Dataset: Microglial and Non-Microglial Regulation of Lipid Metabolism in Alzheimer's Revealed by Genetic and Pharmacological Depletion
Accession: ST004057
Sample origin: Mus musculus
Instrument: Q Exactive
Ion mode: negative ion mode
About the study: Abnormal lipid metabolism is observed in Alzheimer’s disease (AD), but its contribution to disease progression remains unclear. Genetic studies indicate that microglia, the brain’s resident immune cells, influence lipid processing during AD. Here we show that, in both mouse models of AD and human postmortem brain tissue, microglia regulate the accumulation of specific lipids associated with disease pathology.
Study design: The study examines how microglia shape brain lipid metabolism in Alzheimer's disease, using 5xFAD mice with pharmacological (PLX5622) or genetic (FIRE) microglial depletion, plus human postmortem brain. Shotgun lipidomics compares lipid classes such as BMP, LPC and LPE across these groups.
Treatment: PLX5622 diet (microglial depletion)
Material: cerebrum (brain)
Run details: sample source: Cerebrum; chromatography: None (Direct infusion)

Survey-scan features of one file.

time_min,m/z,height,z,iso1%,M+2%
3.82,678.906,3.3e4,-,-,-
3.82,797.513,2.7e4,-,-,-
3.82,615.376,2.7e4,-,-,-
3.82,796.484,2.6e4,-,-,-
3.83,658.937,3.3e4,-,-,-
3.84,714.497,2.6e4,-,-,-
3.86,575.315,2.2e4,-,-,-
3.86,651.947,3.4e4,-,-,-
3.86,606.887,2.9e4,-,-,-
3.86,746.468,2.6e4,-,-,-
3.86,758.495,2.2e4,-,-,-
3.87,917.853,2.3e4,-,-,-
3.88,771.476,3.5e4,-,-,-
3.88,860.542,3.0e4,-,-,-
3.88,672.879,2.9e4,-,-,-
3.88,659.449,2.8e4,-,-,-
3.88,702.963,2.4e4,-,-,-
3.89,943.424,3.2e4,-,-,-
3.89,902.932,2.8e4,-,-,-
3.89,710.969,2.7e4,-,-,-
3.90,776.558,8.1e4,-,-,-
3.90,754.573,6.1e4,-,-,-
3.90,893.618,4.8e4,-,-,-
3.90,807.547,4.0e4,-,-,-
3.90,639.460,3.6e4,-,-,-
3.90,842.430,3.3e4,-,-,-
3.90,718.401,3.3e4,-,-,-
3.90,592.479,3.1e4,-,-,-
3.90,830.590,3.0e4,-,-,-
3.90,809.612,2.9e4,-,-,-
3.90,775.530,2.7e4,-,-,-
3.91,733.934,2.9e4,-,-,-
3.91,683.936,2.7e4,-,-,-
3.93,710.947,2.9e4,-,-,-
3.94,840.932,3.9e4,-,-,-
3.94,761.898,3.4e4,-,-,-
3.94,605.455,2.9e4,-,-,-
3.95,595.492,3.2e4,-,-,-
3.95,807.931,2.9e4,-,-,-
3.96,776.556,4.8e4,-,-,-
3.96,678.463,4.5e4,-,-,-
3.97,831.413,2.5e4,-,-,-
